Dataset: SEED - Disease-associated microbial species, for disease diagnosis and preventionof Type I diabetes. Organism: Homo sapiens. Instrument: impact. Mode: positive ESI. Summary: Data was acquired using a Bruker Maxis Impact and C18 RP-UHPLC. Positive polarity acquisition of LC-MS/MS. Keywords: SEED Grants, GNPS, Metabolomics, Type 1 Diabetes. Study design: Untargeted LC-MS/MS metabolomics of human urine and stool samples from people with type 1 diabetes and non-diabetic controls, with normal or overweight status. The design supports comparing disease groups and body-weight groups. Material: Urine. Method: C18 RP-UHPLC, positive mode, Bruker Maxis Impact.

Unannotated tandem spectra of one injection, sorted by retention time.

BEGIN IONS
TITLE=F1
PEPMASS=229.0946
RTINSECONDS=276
105.0359 36
149.0142 37
159.0338 27
171.0352 59
175.0301 47
183.0337 27
189.0458 79
193.0402 60
195.0374 32
197.0494 28
201.0459 28
209.0522 29
213.0451 100
227.0643 82
END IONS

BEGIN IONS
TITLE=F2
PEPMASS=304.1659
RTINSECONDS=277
105.0349 32
160.9931 16
179.0037 42
197.0158 74
209.0717 15
213.0822 13
215.0261 100
231.0935 26
247.0901 25
251.0990 16
269.1100 62
271.1243 16
287.1206 82
288.1233 13
END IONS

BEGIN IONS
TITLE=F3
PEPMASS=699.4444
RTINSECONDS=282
247.0886 5
337.1114 4
353.2336 20
367.1896 5
367.2136 8
369.2000 100
370.2026 19
385.1962 7
387.2112 71
388.2139 15
389.2176 6
696.4521 8
697.4346 6
699.4433 11
END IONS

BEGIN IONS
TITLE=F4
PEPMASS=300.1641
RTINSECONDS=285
103.0566 10
112.0769 10
123.0436 9
131.0504 14
138.0918 10
141.0719 73
149.0613 10
169.0672 100
170.0701 11
187.0776 24
197.0619 24
215.0732 33
238.1446 7
243.1532 34
END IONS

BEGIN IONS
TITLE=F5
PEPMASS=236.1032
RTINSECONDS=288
105.0348 18
131.0027 11
149.0145 14
153.0249 31
171.0347 52
183.0351 16
189.0466 74
193.0420 12
199.0685 18
201.0436 24
207.0567 28
209.0511 43
215.0610 15
227.0619 100
END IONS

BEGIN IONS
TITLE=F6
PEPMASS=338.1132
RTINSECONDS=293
133.1014 22
137.0630 23
145.1051 20
150.1312 54
211.0921 22
227.0646 22
269.1126 22
273.1366 21
290.2482 22
318.2489 100
336.1932 40
336.2183 33
336.2581 80
338.1102 96
END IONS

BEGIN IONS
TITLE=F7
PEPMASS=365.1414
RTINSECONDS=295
91.0545 11
105.0369 12
105.0714 8
197.0161 10
217.0772 7
247.0869 12
285.1011 9
346.2787 18
347.2847 10
349.2057 9
363.1844 11
363.2214 55
363.2694 7
365.1425 100
END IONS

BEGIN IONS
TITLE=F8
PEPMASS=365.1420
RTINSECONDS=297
105.0361 10
107.0840 8
167.0725 8
215.0264 11
227.0652 9
229.0808 10
243.1009 8
247.0893 13
285.1090 8
346.2797 63
347.2814 17
363.1870 20
363.2187 36
365.1429 100
END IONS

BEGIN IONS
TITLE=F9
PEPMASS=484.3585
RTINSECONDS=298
172.1349 18
180.1055 42
181.1091 10
295.2306 22
335.1924 8
342.2347 8
356.2538 9
466.3389 100
467.3426 45
468.3567 9
481.2574 11
481.3693 12
482.3636 9
484.3534 80
END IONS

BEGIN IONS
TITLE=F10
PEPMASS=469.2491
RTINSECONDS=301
147.1170 9
172.1351 13
188.1467 30
211.0976 10
233.0819 9
261.1132 21
267.1237 14
281.1389 11
355.2674 24
466.2578 21
466.3488 20
467.2342 52
467.3573 20
469.2480 100
END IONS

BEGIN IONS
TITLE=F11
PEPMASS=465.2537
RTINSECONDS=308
128.1456 18
149.0629 9
154.1268 5
172.1356 9
233.0796 5
282.2476 10
355.2667 12
371.2657 15
399.1595 5
462.3033 5
462.3300 7
463.2689 24
463.3141 7
465.2516 100
END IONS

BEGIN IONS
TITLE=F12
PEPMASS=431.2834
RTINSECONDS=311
145.1040 1
147.1196 2
199.1513 1
213.1665 2
227.1824 2
245.1544 1
355.2693 18
356.2734 7
357.2770 3
393.2156 1
411.2277 5
412.2316 2
429.2395 8
431.2834 100
END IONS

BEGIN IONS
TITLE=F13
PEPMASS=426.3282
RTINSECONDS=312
145.1032 3
147.1189 5
159.1197 5
199.1524 6
213.1677 7
227.1828 3
245.1583 7
247.1731 3
337.2577 4
355.2692 100
356.2721 30
357.2754 3
373.2793 8
411.2286 6
END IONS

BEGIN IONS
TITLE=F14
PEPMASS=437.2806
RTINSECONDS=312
204.1789 3
267.2091 3
276.2028 4
348.2973 3
355.2693 9
356.2733 3
417.2640 2
418.3394 15
419.3419 4
420.3551 7
434.2715 2
434.3273 4
435.2786 100
435.3296 4
END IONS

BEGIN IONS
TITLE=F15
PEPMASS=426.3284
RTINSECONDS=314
133.1010 13
159.1207 16
196.2088 13
242.2162 38
245.0730 12
263.0847 19
355.2696 100
356.2710 27
373.2786 11
387.1800 11
423.2392 16
423.3327 10
424.2508 18
424.3280 19
END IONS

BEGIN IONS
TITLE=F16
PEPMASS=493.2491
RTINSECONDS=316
180.1043 2
245.0747 3
249.1140 3
263.0865 2
289.1028 2
305.1414 2
413.2469 2
431.2523 2
449.2635 2
490.2518 2
490.3288 4
490.3551 5
491.3022 12
493.2484 100
END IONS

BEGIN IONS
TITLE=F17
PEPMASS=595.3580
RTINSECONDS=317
124.0780 4
180.1052 100
181.1080 12
303.1756 32
304.1785 7
305.1895 4
345.1865 3
470.2728 7
471.2760 2
595.3546 3
END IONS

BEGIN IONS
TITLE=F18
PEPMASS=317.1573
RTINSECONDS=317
105.0350 37
120.0827 4
124.0769 5
149.0622 100
150.0652 11
180.1053 52
181.1075 6
206.0518 5
214.0795 5
222.0484 6
224.0634 10
240.0586 16
242.0733 12
258.0687 7
END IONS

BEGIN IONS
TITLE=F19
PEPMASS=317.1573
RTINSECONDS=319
105.0347 46
124.0784 8
138.0935 9
149.0624 100
150.0658 12
180.1050 85
181.1078 8
206.0508 6
214.0779 7
222.0488 11
224.0624 14
240.0597 26
242.0741 18
258.0695 13
END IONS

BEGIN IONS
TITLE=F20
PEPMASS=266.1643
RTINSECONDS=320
93.0710 76
95.0862 98
98.9877 45
105.0708 87
107.0876 100
109.1025 54
121.1023 68
147.1176 49
165.0559 53
173.1340 46
228.1497 48
243.0944 47
249.1495 90
251.1026 53
END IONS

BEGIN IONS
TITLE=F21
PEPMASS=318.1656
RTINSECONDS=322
105.0353 9
124.0778 7
138.0943 10
149.0632 16
150.0653 20
180.1055 100
181.1077 6
196.0687 6
206.0519 14
222.0465 12
224.0632 33
240.0582 24
242.0748 40
258.0717 7
END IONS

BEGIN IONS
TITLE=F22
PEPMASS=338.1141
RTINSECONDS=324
180.1049 100
181.1066 11
206.0504 13
215.0260 6
224.0646 24
240.0574 9
242.0738 56
319.2550 10
319.2812 12
320.2838 7
331.1430 7
335.2253 12
336.2273 38
338.1131 39
END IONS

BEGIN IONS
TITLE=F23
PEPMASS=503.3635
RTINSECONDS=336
355.2704 1
431.2694 2
432.2757 2
433.2781 2
443.2467 2
445.2607 1
447.2452 2
461.2549 3
465.2576 2
500.3204 1
501.2525 4
501.2960 7
501.3462 13
503.3644 100
END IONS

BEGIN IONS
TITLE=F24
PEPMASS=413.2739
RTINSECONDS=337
145.1048 1
147.1192 1
199.1500 1
215.1841 1
309.2625 1
355.2704 3
356.2720 1
392.2552 2
392.7571 3
393.2584 1
401.2602 2
401.7626 3
411.2274 2
413.2741 100
END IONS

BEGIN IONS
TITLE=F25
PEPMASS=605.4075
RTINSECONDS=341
227.1340 25
261.1157 29
291.2023 19
309.2653 20
337.1113 76
365.1431 93
366.1443 19
400.2532 18
409.2551 37
445.2306 23
602.3759 47
602.4507 19
603.3691 96
603.3829 100
END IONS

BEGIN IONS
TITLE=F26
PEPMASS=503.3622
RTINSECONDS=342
233.0810 1
263.0865 1
267.1603 1
317.1787 7
318.1811 1
345.2099 3
399.1560 3
417.1698 2
444.3178 3
486.3687 1
500.3787 2
501.2968 10
501.3466 28
503.3642 100
END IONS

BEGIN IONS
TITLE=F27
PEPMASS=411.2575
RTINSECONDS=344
91.0558 3
107.0871 10
119.0876 100
120.0917 3
133.0671 3
135.0832 19
371.2169 2
409.2583 2
411.2582 18
END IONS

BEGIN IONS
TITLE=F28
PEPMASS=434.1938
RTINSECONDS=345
107.0873 27
111.0461 4
119.0875 100
120.0910 10
129.0569 6
133.0671 10
135.0831 69
136.0860 5
153.0326 6
166.0425 7
175.0479 5
233.0826 6
303.1277 11
431.2508 5
END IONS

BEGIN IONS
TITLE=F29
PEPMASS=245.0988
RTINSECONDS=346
91.0552 30
98.9764 26
105.0716 17
107.0875 100
110.9768 35
116.9877 13
119.0868 37
123.0411 49
128.9911 19
132.0464 55
133.1035 14
135.0829 75
146.9998 23
181.0750 14
END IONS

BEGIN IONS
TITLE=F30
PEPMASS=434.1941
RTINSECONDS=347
91.0560 4
107.0870 22
111.0471 4
119.0878 100
120.0915 11
129.0569 5
135.0832 66
136.0875 5
153.0345 5
166.0424 7
175.0474 9
203.0252 4
233.0802 6
303.1276 11
END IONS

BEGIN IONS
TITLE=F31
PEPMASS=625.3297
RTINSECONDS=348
211.0980 7
227.1324 4
415.9821 2
437.2221 23
438.2251 5
475.9992 3
477.9960 4
540.0137 11
558.0265 4
622.0393 100
622.3875 2
623.0414 24
623.3524 3
625.3300 76
END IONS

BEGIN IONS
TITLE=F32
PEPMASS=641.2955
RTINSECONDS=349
227.1323 68
263.0849 46
335.2241 12
337.1146 52
337.2391 20
338.1154 14
437.1991 13
453.1877 69
454.1903 23
471.1989 39
472.2037 15
639.3608 27
639.4465 13
641.2960 100
END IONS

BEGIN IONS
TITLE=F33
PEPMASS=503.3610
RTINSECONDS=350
95.0851 3
125.0996 2
161.1356 2
175.1530 2
357.2880 3
431.2530 2
433.2915 2
434.2908 2
449.2651 5
450.2737 2
500.3218 3
501.2545 7
501.3453 47
503.3630 100
END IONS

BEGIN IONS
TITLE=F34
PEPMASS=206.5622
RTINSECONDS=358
56.9671 3
77.0407 16
95.0503 18
105.0366 100
106.0396 5
117.0025 8
147.9878 3
160.9958 25
165.9992 4
179.0060 58
184.0099 3
197.0176 75
198.0191 7
202.0170 3
END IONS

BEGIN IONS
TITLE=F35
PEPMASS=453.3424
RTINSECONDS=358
135.1201 7
147.1195 6
149.1353 5
161.1369 7
195.1423 5
215.1852 11
221.1584 6
247.1754 8
261.1900 6
275.2075 6
339.2764 8
355.2737 8
357.2873 100
358.2912 30
END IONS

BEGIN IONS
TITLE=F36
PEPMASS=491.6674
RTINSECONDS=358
105.0358 45
149.0634 69
150.0670 7
179.0062 5
197.0175 8
215.0280 13
267.0608 7
285.0721 10
334.1049 100
335.1079 14
371.0895 15
389.1001 10
475.1177 32
476.1218 9
END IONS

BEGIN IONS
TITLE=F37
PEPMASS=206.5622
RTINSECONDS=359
77.0399 14
95.0512 27
105.0364 88
117.0037 9
119.0868 3
160.9953 33
165.9975 3
179.0054 54
184.0118 3
197.0173 100
198.0205 4
199.0485 5
202.0175 3
END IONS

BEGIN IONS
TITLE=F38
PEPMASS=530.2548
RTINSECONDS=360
105.0359 25
149.0635 42
150.0669 5
215.0289 5
267.0599 4
285.0714 5
334.1049 100
335.1080 11
371.0895 9
389.0996 7
475.1177 20
476.1218 6
493.1288 16
494.1318 4
END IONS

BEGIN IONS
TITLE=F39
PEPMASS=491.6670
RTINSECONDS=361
105.0357 45
149.0632 68
150.0668 7
179.0061 5
197.0167 8
215.0279 11
267.0606 7
285.0714 9
334.1047 100
335.1070 12
371.0893 14
389.0992 10
475.1175 33
476.1208 9
END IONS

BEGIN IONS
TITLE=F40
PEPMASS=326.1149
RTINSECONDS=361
77.0400 3
95.0511 4
105.0361 92
106.0397 6
149.0632 100
150.0665 7
163.0271 3
181.0395 7
199.0501 19
200.0508 4
201.0492 4
207.0561 4
225.0664 10
303.0779 6
END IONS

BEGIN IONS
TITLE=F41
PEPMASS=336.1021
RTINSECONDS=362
77.0399 4
95.0512 5
105.0358 100
106.0393 8
149.0631 81
150.0670 9
160.9952 12
179.0061 26
197.0169 47
215.0279 69
216.0303 5
233.0382 4
267.0603 7
285.0716 10
END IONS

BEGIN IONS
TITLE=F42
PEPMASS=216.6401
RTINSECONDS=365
95.0497 9
95.0850 10
105.0361 58
147.0887 10
155.0414 12
156.0970 10
157.0205 10
160.9944 19
179.0066 35
187.1206 11
189.0472 19
197.0170 68
207.0596 9
215.0284 100
END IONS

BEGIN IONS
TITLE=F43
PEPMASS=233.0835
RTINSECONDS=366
105.0342 26
131.0040 25
149.0159 24
155.0405 16
171.0371 59
179.0061 17
189.0476 41
201.0502 22
207.0587 17
209.0551 25
217.0798 16
227.0639 100
229.0822 18
233.0811 17
END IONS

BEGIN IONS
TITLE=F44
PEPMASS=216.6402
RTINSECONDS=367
77.0396 9
95.0520 6
105.0360 58
131.0015 6
153.0244 8
155.0408 7
160.9960 18
169.0596 6
173.0507 6
179.0054 40
189.0449 7
197.0163 74
199.0684 8
215.0273 100
END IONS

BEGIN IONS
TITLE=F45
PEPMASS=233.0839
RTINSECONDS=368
105.0361 22
131.0034 38
149.0152 51
153.0284 22
167.0275 20
171.0376 48
189.0477 99
199.0709 22
201.0484 25
207.0572 26
209.0524 36
217.0783 24
227.0624 100
229.0815 44
END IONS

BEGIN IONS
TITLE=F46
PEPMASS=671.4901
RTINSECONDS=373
233.0753 17
247.0912 9
337.1113 12
353.2084 9
355.2210 22
357.1555 11
371.2190 23
373.2337 100
374.2369 22
391.2453 36
392.2464 8
669.4041 8
669.4736 17
671.4885 17
END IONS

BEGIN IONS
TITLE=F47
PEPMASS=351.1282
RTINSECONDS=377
95.0883 11
105.0369 8
215.0586 7
229.0802 13
233.0694 10
247.0892 12
293.1861 7
311.1952 28
312.1987 9
325.1765 8
329.2087 23
349.2016 13
349.2444 10
351.1273 100
END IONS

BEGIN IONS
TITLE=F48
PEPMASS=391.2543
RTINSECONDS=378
163.0819 14
243.0948 7
245.0777 12
247.0908 14
311.1985 15
329.2113 8
343.1843 12
347.2250 8
353.2062 11
367.1856 7
371.2208 12
387.1571 12
389.2346 21
391.2553 100
END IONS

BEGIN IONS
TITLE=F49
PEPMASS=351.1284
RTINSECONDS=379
121.1068 4
165.0909 4
197.0193 3
207.1088 4
229.0810 5
233.0746 4
247.0899 5
277.1390 4
293.1843 5
311.2004 13
329.2065 10
330.2105 3
349.1926 6
351.1297 100
END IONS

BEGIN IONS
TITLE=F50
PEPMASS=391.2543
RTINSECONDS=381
109.1031 3
119.0519 2
163.0797 2
217.0830 3
224.2045 4
233.0713 2
245.0723 3
247.0901 2
311.1948 4
329.2094 6
353.2062 4
367.1796 3
389.2432 6
391.2547 100
END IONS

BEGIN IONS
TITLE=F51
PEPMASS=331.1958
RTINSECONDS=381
105.0356 26
119.0520 27
149.0628 100
150.0670 11
163.0791 38
164.0817 6
193.1273 4
209.0721 4
217.0844 6
263.0861 5
281.1480 4
311.1946 13
329.2055 14
331.1958 37
END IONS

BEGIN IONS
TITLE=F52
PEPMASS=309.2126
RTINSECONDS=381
95.0867 3
105.0717 4
109.1057 3
123.0465 17
151.0778 3
165.0919 3
178.1255 4
179.1113 8
193.1264 100
194.1300 10
207.1427 4
291.2846 7
307.1584 5
307.2001 3
END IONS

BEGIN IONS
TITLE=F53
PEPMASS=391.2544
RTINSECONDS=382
245.0735 4
263.0858 4
311.1938 6
329.2057 5
335.1966 3
347.2189 4
349.1868 4
353.2094 4
367.1928 3
371.2173 5
387.1598 5
389.2079 3
389.2345 5
391.2547 100
END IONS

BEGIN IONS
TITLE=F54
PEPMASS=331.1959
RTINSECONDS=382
105.0355 42
119.0517 23
125.0969 7
149.0628 100
150.0658 7
163.0780 17
227.0609 7
245.0806 7
281.1523 11
293.1987 6
311.1954 24
317.1861 6
329.2105 20
331.1956 68
END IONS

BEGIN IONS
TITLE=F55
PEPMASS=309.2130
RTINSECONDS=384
95.0519 4
105.0730 5
109.0295 4
123.0466 12
142.1606 4
151.1144 5
165.0946 100
166.0987 13
167.1081 5
179.1103 22
193.1268 58
245.1942 5
291.2016 5
307.1948 6
END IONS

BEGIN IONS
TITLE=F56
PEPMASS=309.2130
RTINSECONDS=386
105.0351 6
123.0467 3
151.1138 3
165.0948 100
166.0981 11
177.1320 4
179.1113 19
179.1478 4
192.1431 4
193.1283 7
245.1966 4
263.2070 6
291.2006 5
293.1847 3
END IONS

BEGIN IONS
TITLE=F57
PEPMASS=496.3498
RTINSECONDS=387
86.0980 6
104.1091 24
125.0031 6
184.0776 100
185.0810 8
258.1153 3
313.2811 6
478.3410 4
493.3234 2
496.3511 17
END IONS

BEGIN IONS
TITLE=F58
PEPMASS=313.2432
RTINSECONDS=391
79.0554 3
81.0710 3
95.0885 3
105.0355 45
106.0399 3
125.0637 2
149.0633 100
150.0661 6
215.0240 2
231.0642 2
245.0760 3
296.3051 2
311.1962 5
313.2458 12
END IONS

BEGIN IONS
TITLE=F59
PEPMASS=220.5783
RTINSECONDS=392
77.0417 9
95.0502 22
105.0371 93
106.0395 5
117.0044 9
151.0755 6
160.9960 22
179.0051 46
197.0163 69
198.0202 5
214.9836 5
215.0280 100
216.0291 5
217.0757 8
END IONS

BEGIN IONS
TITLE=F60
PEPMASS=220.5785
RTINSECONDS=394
81.0716 5
95.0500 13
105.0367 71
106.0458 4
117.0014 7
150.9877 5
160.9944 13
179.0058 33
181.0642 4
197.0170 70
199.0521 6
215.0277 100
216.0331 9
217.0816 12
END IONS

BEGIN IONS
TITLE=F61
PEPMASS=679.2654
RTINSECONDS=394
335.1982 4
337.1130 100
338.1161 22
339.1190 3
353.2070 3
365.1448 59
366.1485 14
367.1496 2
END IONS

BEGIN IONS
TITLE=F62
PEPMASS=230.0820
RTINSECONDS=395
77.0401 6
95.0516 9
105.0362 70
106.0423 3
117.0051 4
160.9951 21
179.0059 45
180.0096 3
197.0172 59
198.0217 2
202.0229 3
215.0285 100
216.0306 5
END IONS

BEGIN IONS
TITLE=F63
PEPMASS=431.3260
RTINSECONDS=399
121.1045 8
133.1046 9
145.1039 7
147.1206 14
157.1056 23
159.1207 13
175.1163 10
211.1543 6
253.2021 69
254.2061 14
271.2127 100
272.2155 19
355.2716 7
413.3167 17
END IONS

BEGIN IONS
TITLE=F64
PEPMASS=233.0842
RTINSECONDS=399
77.0407 6
95.0509 11
105.0357 76
106.0402 7
117.0035 6
160.9944 18
179.0064 38
180.0086 5
197.0170 80
198.0194 6
215.0279 100
216.0317 11
217.0803 7
231.0968 7
END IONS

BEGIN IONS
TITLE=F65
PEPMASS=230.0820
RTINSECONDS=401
77.0403 6
95.0518 10
105.0361 75
106.0407 4
117.0037 4
160.9950 16
179.0061 36
197.0172 69
198.0216 4
215.0282 100
216.0318 4
END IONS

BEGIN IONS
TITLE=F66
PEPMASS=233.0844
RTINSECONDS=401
77.0406 7
95.0510 10
105.0365 59
106.0393 6
117.0030 3
160.9956 19
179.0064 36
180.0103 2
197.0174 63
198.0220 5
215.0285 100
216.0318 8
END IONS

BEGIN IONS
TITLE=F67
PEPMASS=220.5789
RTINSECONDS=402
77.0410 8
95.0512 10
105.0368 67
106.0391 3
117.0049 5
150.9887 3
160.9955 15
179.0066 46
180.0093 3
197.0176 56
198.0199 5
215.0287 100
216.0342 4
217.0797 4
END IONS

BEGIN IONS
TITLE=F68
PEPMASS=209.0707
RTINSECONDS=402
77.0405 9
95.0511 15
105.0359 100
117.0033 8
128.9898 8
149.0651 9
160.9954 19
167.0427 8
171.0380 8
179.0060 43
189.0495 9
197.0170 67
199.0696 10
203.0635 14
END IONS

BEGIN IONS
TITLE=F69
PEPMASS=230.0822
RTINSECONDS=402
77.0408 9
95.0514 9
105.0363 78
106.0408 3
117.0048 3
160.9956 20
179.0065 42
197.0174 71
198.0225 3
215.0287 100
216.0307 5
END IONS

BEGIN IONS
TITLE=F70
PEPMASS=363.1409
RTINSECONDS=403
95.0516 3
105.0359 100
106.0393 13
160.9957 4
163.0799 44
164.0832 15
179.0059 8
197.0173 16
215.0279 26
216.0301 2
243.1056 11
361.2433 4
END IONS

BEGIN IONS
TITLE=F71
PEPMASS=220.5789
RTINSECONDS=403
77.0405 9
95.0516 15
105.0364 79
106.0389 5
117.0044 4
150.9891 4
160.9960 16
179.0061 42
180.0116 3
197.0176 62
198.0208 4
211.0348 3
215.0286 100
216.0320 5
END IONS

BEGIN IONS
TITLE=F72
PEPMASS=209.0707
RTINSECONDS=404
77.0401 12
95.0513 23
105.0368 100
106.0398 9
117.0043 9
149.0626 9
155.0449 9
160.9965 22
179.0058 56
185.0556 15
189.0506 10
197.0165 69
199.0718 14
203.0668 15
END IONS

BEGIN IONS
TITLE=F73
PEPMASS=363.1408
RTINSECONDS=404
95.0512 4
105.0360 100
106.0396 14
160.9954 5
163.0800 49
164.0834 15
179.0064 11
197.0181 19
215.0290 29
243.1055 15
319.0574 3
END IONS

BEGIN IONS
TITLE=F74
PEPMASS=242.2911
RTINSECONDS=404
77.0407 5
95.0512 11
105.0365 68
106.0407 4
150.9884 7
160.9948 15
179.0067 30
180.0099 4
197.0179 65
198.0210 7
215.0284 100
216.0319 10
233.0414 7
242.2908 8
END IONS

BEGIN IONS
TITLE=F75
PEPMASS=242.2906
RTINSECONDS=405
77.0405 6
95.0516 11
105.0364 81
106.0396 12
160.9956 18
163.0810 5
179.0071 46
197.0171 63
198.0191 5
215.0288 100
216.0311 8
233.0392 8
239.0416 5
242.2894 11
END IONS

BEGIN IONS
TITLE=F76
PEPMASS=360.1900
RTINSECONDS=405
95.0504 2
105.0361 100
106.0394 7
160.9957 3
163.0796 94
164.0834 10
179.0069 6
197.0174 11
215.0280 16
319.0578 3
END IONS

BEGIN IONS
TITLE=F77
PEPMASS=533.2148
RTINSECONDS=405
105.0361 91
163.0797 100
164.0833 12
215.0286 19
301.1180 30
362.1378 79
381.1119 16
399.1222 59
400.1246 15
503.1502 81
504.1540 29
521.1605 33
522.1641 11
531.3691 15
END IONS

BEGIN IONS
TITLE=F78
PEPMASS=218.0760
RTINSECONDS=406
56.9683 6
77.0408 8
79.0560 4
95.0509 13
105.0363 81
135.0152 4
160.9934 18
168.9992 4
179.0071 34
184.0095 4
197.0165 57
198.0200 10
199.0707 8
215.0290 100
END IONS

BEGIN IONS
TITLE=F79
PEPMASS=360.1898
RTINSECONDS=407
105.0360 91
106.0394 7
163.0794 100
164.0834 9
179.0066 4
197.0175 7
215.0289 13
319.0564 2
END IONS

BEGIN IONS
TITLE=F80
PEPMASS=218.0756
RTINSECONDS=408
77.0410 7
105.0358 80
117.0028 16
128.9920 5
160.9949 18
165.0104 6
179.0058 32
189.0479 7
193.0471 5
197.0176 68
203.0645 5
215.0289 100
END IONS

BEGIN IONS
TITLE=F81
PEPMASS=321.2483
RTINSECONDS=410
81.0728 26
83.0881 21
95.0876 37
97.1049 25
110.9774 26
128.9879 47
255.1341 41
259.1295 26
273.1451 80
274.1524 22
299.1594 48
319.2017 60
319.2271 45
321.2498 100
END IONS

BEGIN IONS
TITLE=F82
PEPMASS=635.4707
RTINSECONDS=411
133.0889 3
319.2028 17
320.2058 4
321.2480 3
335.2285 2
337.1131 6
337.2137 100
338.2172 23
339.2166 2
355.2248 45
356.2274 9
373.2358 11
374.2400 2
633.4323 14
END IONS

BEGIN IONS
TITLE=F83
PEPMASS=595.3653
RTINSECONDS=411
89.0616 7
133.0889 8
144.0796 5
177.1161 4
180.1068 11
301.1625 27
302.1657 12
407.2151 4
451.2405 6
495.2689 5
592.4211 6
593.3585 30
593.6932 24
595.3650 100
END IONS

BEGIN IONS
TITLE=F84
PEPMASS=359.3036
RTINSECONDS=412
81.0720 25
93.0722 30
95.0876 56
105.0362 51
107.0886 43
109.1038 52
121.1039 58
135.1203 100
147.1203 27
149.1370 78
163.0803 53
163.1529 35
195.1431 25
359.3046 50
END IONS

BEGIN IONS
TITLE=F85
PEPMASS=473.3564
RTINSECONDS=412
135.1208 1
251.0886 1
433.2744 1
451.2862 2
471.3424 13
473.3571 100
END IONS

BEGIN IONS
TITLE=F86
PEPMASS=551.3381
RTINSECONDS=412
89.0622 8
121.0676 7
133.0892 9
177.1184 5
193.1275 4
247.2126 8
407.2151 7
451.2441 7
495.2701 6
548.3526 7
548.3860 7
549.3323 72
549.6656 52
551.3376 100
END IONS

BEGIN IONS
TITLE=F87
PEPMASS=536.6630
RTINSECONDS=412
89.0614 8
121.0672 6
133.0891 15
177.1170 9
337.2132 11
407.2143 7
451.2404 9
495.2686 9
533.3572 10
534.3512 60
534.6545 99
534.8522 35
534.9902 72
536.6606 100
END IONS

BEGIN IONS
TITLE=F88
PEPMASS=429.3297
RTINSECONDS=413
255.2182 1
273.2296 1
337.2120 1
415.3345 1
427.2422 1
427.3133 10
429.3299 100
END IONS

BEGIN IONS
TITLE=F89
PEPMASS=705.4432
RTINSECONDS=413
89.0617 2
133.0893 4
144.0817 2
177.1172 2
247.2130 3
291.2406 2
337.2162 2
365.1461 2
407.2153 2
451.2456 2
702.4348 5
702.9383 3
703.4395 2
705.4432 100
END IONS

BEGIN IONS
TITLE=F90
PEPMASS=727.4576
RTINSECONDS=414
89.0622 3
133.0897 4
144.0815 2
166.0959 2
177.1172 3
247.2133 3
291.2416 2
407.2156 2
451.2431 2
495.2698 1
724.4481 4
724.9520 3
725.4515 4
727.4570 100
END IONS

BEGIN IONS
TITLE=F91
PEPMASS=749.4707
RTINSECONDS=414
89.0622 2
133.0900 5
144.0814 2
166.0952 2
177.1175 2
247.2135 4
291.2407 3
341.2943 4
359.3051 23
360.3079 3
746.4628 4
746.9686 3
747.4749 2
749.4711 100
END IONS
